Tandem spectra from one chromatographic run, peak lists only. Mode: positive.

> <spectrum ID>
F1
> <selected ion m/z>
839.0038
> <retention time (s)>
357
(260.162,14) / (270.144,18) / (282.181,35) / (355.196,59) / (356.200,12)
(395.265,20) / (440.250,70) / (441.252,18) / (484.311,16) / (541.333,100)
(542.335,32) / (653.361,38) / (738.415,28) / (739.418,12)

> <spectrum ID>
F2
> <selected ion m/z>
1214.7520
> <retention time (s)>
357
(313.273,1) / (439.289,1) / (440.285,1) / (454.294,1) / (455.297,1)
(496.312,2) / (531.818,1) / (609.394,2) / (610.402,1) / (615.859,1)
(726.507,1) / (752.471,1) / (964.571,1) / (1214.753,100)

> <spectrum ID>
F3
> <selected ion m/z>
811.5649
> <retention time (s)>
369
(212.164,9) / (269.186,36) / (270.188,6) / (312.228,7) / (327.201,4)
(340.222,100) / (341.225,18) / (453.305,62) / (454.308,18) / (538.358,38)
(539.360,12) / (595.380,20) / (596.382,7) / (694.446,5)

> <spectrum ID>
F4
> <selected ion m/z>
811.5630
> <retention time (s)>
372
(212.165,11) / (269.185,35) / (270.188,6) / (312.226,8) / (340.221,100)
(341.224,20) / (411.296,6) / (439.288,73) / (440.293,18) / (524.341,44)
(525.345,14) / (581.364,24) / (582.366,9) / (694.447,6)

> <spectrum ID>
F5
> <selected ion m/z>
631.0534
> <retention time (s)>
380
(169.140,19) / (197.135,29) / (199.113,66) / (214.124,15) / (270.149,100)
(271.153,14) / (282.188,66) / (299.178,40) / (355.204,85) / (356.208,22)
(381.256,16) / (384.230,25) / (440.227,26) / (440.258,28)

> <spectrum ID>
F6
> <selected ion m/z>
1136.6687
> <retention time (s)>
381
(270.144,8) / (355.196,44) / (440.249,100) / (441.253,22) / (568.307,18)
(653.361,73) / (654.364,25) / (738.414,99) / (739.417,41) / (740.422,11)
(851.499,25) / (852.506,14) / (938.532,8) / (1136.671,13)

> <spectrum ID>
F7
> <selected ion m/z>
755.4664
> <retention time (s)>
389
(169.135,22) / (184.075,6) / (185.132,6) / (197.130,41) / (228.171,5)
(229.156,6) / (282.181,100) / (283.185,16) / (353.253,9) / (381.248,27)
(382.254,6) / (510.292,17) / (638.350,5) / (755.464,33)

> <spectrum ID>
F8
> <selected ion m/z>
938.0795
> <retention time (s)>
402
(282.179,11) / (341.181,20) / (454.263,21) / (544.360,12) / (667.377,25)
(668.378,9) / (752.431,34) / (753.432,16) / (768.497,100) / (769.493,67)
(770.494,20) / (837.482,41) / (838.484,19) / (908.520,12)

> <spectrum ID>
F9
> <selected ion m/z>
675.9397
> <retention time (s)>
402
(184.075,21) / (198.186,20) / (226.180,49) / (269.187,19) / (283.201,93)
(299.171,34) / (354.273,31) / (382.269,100) / (383.271,24) / (384.223,22)
(467.321,56) / (469.277,21) / (512.282,17) / (597.337,16)

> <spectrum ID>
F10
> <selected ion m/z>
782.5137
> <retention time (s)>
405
(169.136,15) / (184.075,45) / (197.130,33) / (282.181,100) / (283.185,16)
(353.218,8) / (367.270,7) / (370.244,11) / (371.227,12) / (388.255,12)
(395.264,25) / (523.324,15) / (651.382,8) / (782.514,44)

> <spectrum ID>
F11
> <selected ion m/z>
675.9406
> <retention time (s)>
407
(198.186,23) / (226.181,60) / (269.186,26) / (283.201,100) / (299.171,38)
(354.275,32) / (368.254,34) / (382.269,93) / (383.272,22) / (453.306,24)
(467.321,60) / (469.277,23) / (512.282,20) / (597.337,20)

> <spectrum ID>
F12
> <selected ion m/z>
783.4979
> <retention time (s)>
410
(169.135,11) / (184.075,100) / (197.129,21) / (282.180,67) / (283.183,12)
(296.196,6) / (367.268,7) / (393.219,6) / (395.259,20) / (413.250,19)
(524.307,10) / (579.349,5) / (599.376,12) / (783.495,46)

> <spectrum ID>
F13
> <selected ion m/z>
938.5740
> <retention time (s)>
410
(282.182,18) / (341.181,34) / (454.266,26) / (524.307,12) / (667.376,33)
(668.380,12) / (752.431,35) / (753.433,14) / (768.494,12) / (769.482,100)
(770.483,41) / (771.487,12) / (837.486,38) / (838.486,19)

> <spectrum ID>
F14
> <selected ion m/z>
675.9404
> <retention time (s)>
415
(184.075,29) / (212.165,46) / (269.186,19) / (283.201,100) / (299.171,28)
(354.274,19) / (368.254,31) / (382.269,98) / (383.272,19) / (453.304,20)
(467.321,59) / (469.276,20) / (512.283,19) / (597.331,17)

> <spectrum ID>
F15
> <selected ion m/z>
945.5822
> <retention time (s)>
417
(282.181,15) / (355.197,26) / (395.266,11) / (440.249,11) / (468.281,14)
(681.394,23) / (766.448,26) / (767.453,11) / (768.498,54) / (769.486,100)
(770.487,41) / (771.490,12) / (851.499,30) / (852.504,17)

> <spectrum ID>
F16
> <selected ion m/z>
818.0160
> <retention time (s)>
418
(184.076,71) / (269.186,28) / (299.172,19) / (368.254,78) / (453.307,100)
(454.310,26) / (469.277,26) / (567.350,28) / (586.392,23) / (597.337,24)
(666.417,36) / (751.473,44) / (752.474,20) / (767.446,18)

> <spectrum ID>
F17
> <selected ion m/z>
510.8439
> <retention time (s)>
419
(184.172,26) / (212.166,100) / (213.166,14) / (213.199,14) / (269.187,100)
(270.193,19) / (270.219,46) / (271.177,21) / (271.217,17) / (299.171,23)
(340.261,15) / (355.270,17) / (368.245,18) / (508.581,35)

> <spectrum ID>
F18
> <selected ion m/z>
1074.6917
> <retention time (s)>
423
(184.075,3) / (282.179,3) / (298.345,5) / (299.354,1) / (341.184,2)
(440.250,2) / (453.310,2) / (582.363,2) / (653.371,2) / (738.417,3)
(766.483,2) / (768.496,2) / (769.475,1) / (1074.692,100)

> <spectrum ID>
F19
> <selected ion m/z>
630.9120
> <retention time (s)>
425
(198.187,48) / (226.181,77) / (227.184,12) / (283.201,100) / (284.203,17)
(354.274,27) / (382.268,62) / (383.270,16) / (467.321,24) / (528.843,60)
(529.342,33) / (529.845,12) / (590.366,10) / (608.372,14)

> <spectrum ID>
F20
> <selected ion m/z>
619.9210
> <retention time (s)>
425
(198.187,48) / (226.181,78) / (270.218,20) / (283.201,100) / (284.204,17)
(299.171,31) / (354.273,24) / (356.192,25) / (382.269,69) / (383.271,19)
(467.321,37) / (469.277,17) / (540.005,39) / (568.380,40)

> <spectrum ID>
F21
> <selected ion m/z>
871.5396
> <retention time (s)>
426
(184.076,6) / (209.117,3) / (313.161,6) / (395.239,13) / (396.242,4)
(499.286,18) / (500.291,4) / (581.364,15) / (582.369,5) / (685.415,8)
(686.420,3) / (767.494,7) / (869.529,3) / (871.540,100)

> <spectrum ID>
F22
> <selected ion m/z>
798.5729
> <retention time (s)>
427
(184.075,29) / (236.150,93) / (402.250,42) / (470.346,50) / (486.341,84)
(487.346,27) / (512.356,36) / (662.461,30) / (678.460,64) / (679.462,30)
(730.560,48) / (746.557,100) / (747.558,51) / (762.550,37)

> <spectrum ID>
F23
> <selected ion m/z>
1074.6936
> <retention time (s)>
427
(184.076,6) / (282.182,4) / (341.178,3) / (355.198,6) / (368.252,3)
(395.264,4) / (440.252,5) / (453.304,3) / (653.372,4) / (738.420,5)
(766.503,3) / (768.496,3) / (769.488,3) / (1074.696,100)

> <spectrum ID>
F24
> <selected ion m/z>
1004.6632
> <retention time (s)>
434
(283.198,2) / (355.200,2) / (382.268,4) / (413.212,2) / (440.247,3)
(467.319,9) / (468.326,2) / (524.341,2) / (581.367,4) / (680.436,3)
(758.514,7) / (759.518,4) / (779.491,2) / (1004.662,100)

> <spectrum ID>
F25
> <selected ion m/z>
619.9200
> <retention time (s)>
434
(212.166,52) / (270.218,18) / (283.201,100) / (284.205,19) / (299.172,16)
(354.274,16) / (356.193,17) / (382.269,65) / (383.272,14) / (441.281,13)
(467.323,29) / (469.276,18) / (540.005,15) / (568.381,31)

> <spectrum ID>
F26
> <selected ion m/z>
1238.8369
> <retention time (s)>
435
(382.268,26) / (467.322,78) / (468.324,22) / (524.343,11) / (581.367,34)
(582.369,11) / (680.434,56) / (681.439,22) / (765.487,100) / (766.491,45)
(822.509,39) / (823.515,21) / (935.595,59) / (936.597,34)

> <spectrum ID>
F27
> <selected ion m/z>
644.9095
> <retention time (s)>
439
(184.171,20) / (212.165,58) / (269.186,100) / (270.189,18) / (277.215,11)
(340.259,33) / (368.254,84) / (369.259,17) / (453.305,28) / (521.836,11)
(522.339,11) / (545.381,19) / (546.382,9) / (590.364,9)

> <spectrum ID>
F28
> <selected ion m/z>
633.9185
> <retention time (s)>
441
(184.171,15) / (212.165,53) / (269.186,100) / (270.190,16) / (270.218,20)
(299.171,20) / (340.258,34) / (356.193,20) / (368.253,92) / (369.256,17)
(441.279,18) / (453.307,36) / (469.277,20) / (568.381,27)

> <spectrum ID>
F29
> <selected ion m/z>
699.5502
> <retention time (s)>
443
(115.091,100) / (184.075,39) / (212.165,24) / (226.181,23) / (229.190,21)
(269.185,24) / (283.202,29) / (351.299,83) / (352.289,70) / (369.309,70)
(465.403,32) / (665.545,47) / (666.546,24) / (681.537,23)

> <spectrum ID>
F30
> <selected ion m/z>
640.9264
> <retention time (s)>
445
(198.186,49) / (226.181,81) / (270.218,19) / (283.202,100) / (284.206,19)
(299.171,29) / (346.257,22) / (354.274,32) / (356.193,25) / (382.269,85)
(441.281,21) / (467.320,41) / (469.275,23) / (568.379,30)

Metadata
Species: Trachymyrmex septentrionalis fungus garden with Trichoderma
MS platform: impact
This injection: material: fungus garden; extract: dichloromethane-methanol 2:1
Title: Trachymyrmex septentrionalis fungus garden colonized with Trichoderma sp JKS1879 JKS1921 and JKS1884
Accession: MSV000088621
